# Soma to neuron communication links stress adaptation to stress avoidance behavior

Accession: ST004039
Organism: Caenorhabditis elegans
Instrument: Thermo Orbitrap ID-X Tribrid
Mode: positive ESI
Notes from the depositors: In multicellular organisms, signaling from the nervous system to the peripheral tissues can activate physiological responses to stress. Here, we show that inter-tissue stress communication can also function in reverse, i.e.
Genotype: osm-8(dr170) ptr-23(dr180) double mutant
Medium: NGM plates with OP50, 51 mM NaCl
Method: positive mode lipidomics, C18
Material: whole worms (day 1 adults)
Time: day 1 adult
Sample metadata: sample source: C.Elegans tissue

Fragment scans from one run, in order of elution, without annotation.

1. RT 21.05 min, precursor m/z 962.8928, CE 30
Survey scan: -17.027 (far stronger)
+++ (20-50%): m/z 225.9016, 253.8833, 308.1923, 591.8986, 767.5341, 795.9907, 806.0743
++++ (50-100%): m/z 102.1276

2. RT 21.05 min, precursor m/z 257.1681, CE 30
++ (5-20%): m/z 57.6957, 91.4739, 97.6574, 247.2772
++++ (50-100%): m/z 257.1676

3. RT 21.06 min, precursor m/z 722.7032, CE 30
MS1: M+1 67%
++++ (50-100%): m/z 83.0851, 97.1012, 111.1164, 366.1459, 645.6553

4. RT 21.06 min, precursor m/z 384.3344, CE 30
++++ (50-100%): m/z 88.1120, 168.4297, 320.2377, 384.3347

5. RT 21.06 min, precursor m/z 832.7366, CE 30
+++ (20-50%): m/z 97.1006, 102.1274, 109.1013, 121.1015, 184.0735, 207.0641, 289.3463, 814.9867
++++ (50-100%): m/z 547.4739, 564.5055, 575.5089

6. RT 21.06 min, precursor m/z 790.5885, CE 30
+++ (20-50%): m/z 682.2599, 710.4908, 762.2564
++++ (50-100%): m/z 89.0598, 184.0735

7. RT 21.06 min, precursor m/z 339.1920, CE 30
+++ (20-50%): m/z 52.1474, 58.3512, 84.3960, 103.6040, 116.4661, 117.3831, 200.3723, 224.1513
++++ (50-100%): m/z 102.1273

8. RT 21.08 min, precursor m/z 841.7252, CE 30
++ (5-20%): m/z 145.1759, 371.3570, 568.3542
++++ (50-100%): m/z 841.7308

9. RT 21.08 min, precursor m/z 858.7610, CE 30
++++ (50-100%): m/z 95.0852, 135.1170, 335.6747, 576.5095, 590.5252, 858.7502

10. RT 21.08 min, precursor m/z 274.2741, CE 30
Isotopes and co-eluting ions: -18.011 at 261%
++ (5-20%): m/z 133.2207
+++ (20-50%): m/z 158.7191
++++ (50-100%): m/z 274.2729

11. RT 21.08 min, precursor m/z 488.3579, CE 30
+++ (20-50%): m/z 74.0961, 244.2604, 304.8378
++++ (50-100%): m/z 88.1120, 102.1279

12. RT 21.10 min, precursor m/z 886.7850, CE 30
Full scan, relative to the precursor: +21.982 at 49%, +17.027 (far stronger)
+++ (20-50%): m/z 93.0699, 146.8868, 354.1291, 513.7653
++++ (50-100%): m/z 95.0852, 97.1009, 109.1011, 121.1019, 163.1485, 250.2539, 587.5064, 589.5126, 601.5186, 603.5350, 604.5375

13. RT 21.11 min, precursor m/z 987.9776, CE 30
++ (5-20%): m/z 112.9571, 123.9733, 140.0199, 520.2492, 723.5345, 927.7462, 939.6908
++++ (50-100%): m/z 103.1308

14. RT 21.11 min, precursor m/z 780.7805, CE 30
+++ (20-50%): m/z 84.1507, 87.1420, 101.1657, 123.4019
++++ (50-100%): m/z 88.1120

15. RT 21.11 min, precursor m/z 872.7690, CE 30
+++ (20-50%): m/z 97.1010, 121.1013, 123.1171, 135.1176, 149.1334, 337.6736, 428.8696, 587.5049, 590.5250, 604.5373
++++ (50-100%): m/z 95.0856, 109.1013, 872.7789

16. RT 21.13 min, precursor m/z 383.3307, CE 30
+++ (20-50%): m/z 79.8860, 102.1272, 188.9302
++++ (50-100%): m/z 383.3304

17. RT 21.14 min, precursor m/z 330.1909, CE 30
++++ (50-100%): m/z 73.1048, 88.1120, 117.0329, 169.0210, 276.1749

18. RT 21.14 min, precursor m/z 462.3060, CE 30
+++ (20-50%): m/z 51.7160, 101.1424, 102.1273, 179.0288
++++ (50-100%): m/z 88.1120

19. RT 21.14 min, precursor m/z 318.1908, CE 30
++++ (50-100%): m/z 60.5082, 68.5848, 80.3498, 98.3503, 143.9340, 238.5469, 273.6559, 307.6220, 310.5702

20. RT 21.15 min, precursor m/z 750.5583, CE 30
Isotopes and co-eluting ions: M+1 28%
+ (0-5%): m/z 109.8994
++ (5-20%): m/z 331.6500, 443.9629
++++ (50-100%): m/z 88.1119

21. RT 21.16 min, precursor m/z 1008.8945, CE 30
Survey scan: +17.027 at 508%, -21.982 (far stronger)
++++ (50-100%): m/z 319.3446, 405.8268, 502.7916, 810.5430

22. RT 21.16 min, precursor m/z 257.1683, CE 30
++ (5-20%): m/z 56.9224, 242.8687
++++ (50-100%): m/z 257.1678

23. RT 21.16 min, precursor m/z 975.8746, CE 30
+ (0-5%): m/z 386.0643, 438.2662, 609.4465
++ (5-20%): m/z 103.1309
++++ (50-100%): m/z 102.1274

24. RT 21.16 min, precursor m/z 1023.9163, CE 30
++++ (50-100%): m/z 142.7767, 190.7200, 505.8870, 596.7532

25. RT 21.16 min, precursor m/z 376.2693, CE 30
+++ (20-50%): m/z 90.4153, 104.2626, 119.2321, 134.4718, 163.2210, 253.1578
++++ (50-100%): m/z 88.1120

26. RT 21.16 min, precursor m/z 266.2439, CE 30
+ (0-5%): m/z 116.1441, 117.1590, 219.0547
++++ (50-100%): m/z 102.1275

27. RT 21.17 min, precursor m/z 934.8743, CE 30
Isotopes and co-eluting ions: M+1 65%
+ (0-5%): m/z 111.0435, 267.2632
++ (5-20%): m/z 103.1308
++++ (50-100%): m/z 102.1274

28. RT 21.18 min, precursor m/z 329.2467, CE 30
++ (5-20%): m/z 51.1253, 83.3204, 88.1124, 90.6065, 113.4771, 180.3199, 206.3597, 283.3913
++++ (50-100%): m/z 102.1277

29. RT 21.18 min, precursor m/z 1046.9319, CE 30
++++ (50-100%): m/z 120.4530, 126.2863, 162.9492, 276.4245, 769.9481

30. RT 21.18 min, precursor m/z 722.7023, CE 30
++++ (50-100%): m/z 87.8462, 100.6376, 105.5342, 208.4032, 374.7376, 587.6830

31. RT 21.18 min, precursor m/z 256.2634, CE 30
++ (5-20%): m/z 91.8150, 101.6317, 102.7425, 119.7385, 123.9190
+++ (20-50%): m/z 194.0099
++++ (50-100%): m/z 256.2635

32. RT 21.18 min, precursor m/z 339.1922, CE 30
++ (5-20%): m/z 122.9732
++++ (50-100%): m/z 102.1275

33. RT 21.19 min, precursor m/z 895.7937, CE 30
++++ (50-100%): m/z 95.0853, 182.8018, 184.8124, 363.0197, 610.5070, 694.2420

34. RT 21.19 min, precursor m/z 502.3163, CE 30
++ (5-20%): m/z 125.9281, 458.3865
+++ (20-50%): m/z 102.1274
++++ (50-100%): m/z 88.1121

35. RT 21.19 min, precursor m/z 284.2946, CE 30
++ (5-20%): m/z 62.6352
++++ (50-100%): m/z 284.2949

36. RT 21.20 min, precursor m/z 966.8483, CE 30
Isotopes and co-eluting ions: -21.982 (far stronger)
+++ (20-50%): m/z 131.0853, 391.2043, 773.7007
++++ (50-100%): m/z 155.9079, 203.1782, 441.7526, 645.5853, 653.5460, 722.0591

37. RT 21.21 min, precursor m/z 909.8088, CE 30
+++ (20-50%): m/z 132.1219, 389.7486
++++ (50-100%): m/z 102.1281, 410.4612

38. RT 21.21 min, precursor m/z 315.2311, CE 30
++ (5-20%): m/z 116.5691
+++ (20-50%): m/z 69.3988, 71.6201, 189.0812, 215.3132, 312.5026
++++ (50-100%): m/z 88.1120

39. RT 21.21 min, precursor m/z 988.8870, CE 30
+ (0-5%): m/z 535.3046
++ (5-20%): m/z 104.1348
++++ (50-100%): m/z 103.1310

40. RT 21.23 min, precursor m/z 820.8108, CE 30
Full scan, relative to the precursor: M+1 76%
+++ (20-50%): m/z 379.1187, 658.0240
++++ (50-100%): m/z 102.1278, 184.0741

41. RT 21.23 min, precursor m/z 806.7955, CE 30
+++ (20-50%): m/z 119.9733, 561.1583
++++ (50-100%): m/z 88.1119, 184.0727

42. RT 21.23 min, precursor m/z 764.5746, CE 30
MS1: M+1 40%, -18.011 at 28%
+ (0-5%): m/z 103.1307, 550.7393, 609.0624, 693.1863
++++ (50-100%): m/z 102.1274

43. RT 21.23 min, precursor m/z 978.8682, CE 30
++++ (50-100%): m/z 102.1273, 168.9290, 202.7977, 563.0933

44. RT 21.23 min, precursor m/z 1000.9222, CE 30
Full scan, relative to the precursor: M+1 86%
++++ (50-100%): m/z 327.7087, 369.4209, 543.1202

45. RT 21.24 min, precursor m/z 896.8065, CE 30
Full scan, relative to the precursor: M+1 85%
++ (5-20%): m/z 626.1393
+++ (20-50%): m/z 95.0855, 250.2531
++++ (50-100%): m/z 611.5034

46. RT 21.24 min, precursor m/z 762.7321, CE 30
++++ (50-100%): m/z 84.0311, 150.1411, 208.1943, 602.7885

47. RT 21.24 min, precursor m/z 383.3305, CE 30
+++ (20-50%): m/z 62.8860, 284.1837, 349.1971
++++ (50-100%): m/z 383.3332

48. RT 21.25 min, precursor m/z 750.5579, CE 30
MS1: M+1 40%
+ (0-5%): m/z 110.9533, 160.0641, 680.5983
++++ (50-100%): m/z 88.1119

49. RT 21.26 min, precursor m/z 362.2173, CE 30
++++ (50-100%): m/z 91.4007, 102.1275, 119.7856

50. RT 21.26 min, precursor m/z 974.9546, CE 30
+ (0-5%): m/z 103.1307
++++ (50-100%): m/z 102.1275

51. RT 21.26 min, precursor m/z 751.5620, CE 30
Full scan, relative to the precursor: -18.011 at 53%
++ (5-20%): m/z 201.9386, 214.2704, 217.0848, 673.6769
++++ (50-100%): m/z 88.1119

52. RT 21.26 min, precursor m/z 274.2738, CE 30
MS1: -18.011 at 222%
++ (5-20%): m/z 69.1394, 92.5627, 103.2038, 217.8928
+++ (20-50%): m/z 218.8850
++++ (50-100%): m/z 274.2759

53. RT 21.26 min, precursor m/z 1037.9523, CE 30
++++ (50-100%): m/z 187.3400, 206.4357, 240.1689, 329.0397

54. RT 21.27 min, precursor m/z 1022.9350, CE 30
++++ (50-100%): m/z 136.0279, 143.7048, 168.3045, 185.9212, 271.5303, 435.3730

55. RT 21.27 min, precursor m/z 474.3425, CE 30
+++ (20-50%): m/z 57.8175, 102.1278, 164.6176, 182.4607, 256.3743, 312.8812
++++ (50-100%): m/z 88.1120

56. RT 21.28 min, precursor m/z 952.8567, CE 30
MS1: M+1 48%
+++ (20-50%): m/z 228.0370, 302.7499, 377.3025, 799.1624
++++ (50-100%): m/z 111.0441, 643.5720, 651.5541

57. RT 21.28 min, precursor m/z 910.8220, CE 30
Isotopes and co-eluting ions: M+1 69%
+++ (20-50%): m/z 135.0163, 141.7708, 591.5731
++++ (50-100%): m/z 625.5196

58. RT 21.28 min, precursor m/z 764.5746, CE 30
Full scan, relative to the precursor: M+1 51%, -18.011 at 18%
+ (0-5%): m/z 134.1410, 194.1329, 241.1699
++ (5-20%): m/z 103.1312
++++ (50-100%): m/z 102.1275

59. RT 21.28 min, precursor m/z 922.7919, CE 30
++ (5-20%): m/z 101.0605, 617.5461, 621.5804, 873.3312
++++ (50-100%): m/z 102.1274, 922.7894

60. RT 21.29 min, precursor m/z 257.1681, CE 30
++ (5-20%): m/z 55.2525, 59.1204, 66.8397
++++ (50-100%): m/z 257.1673
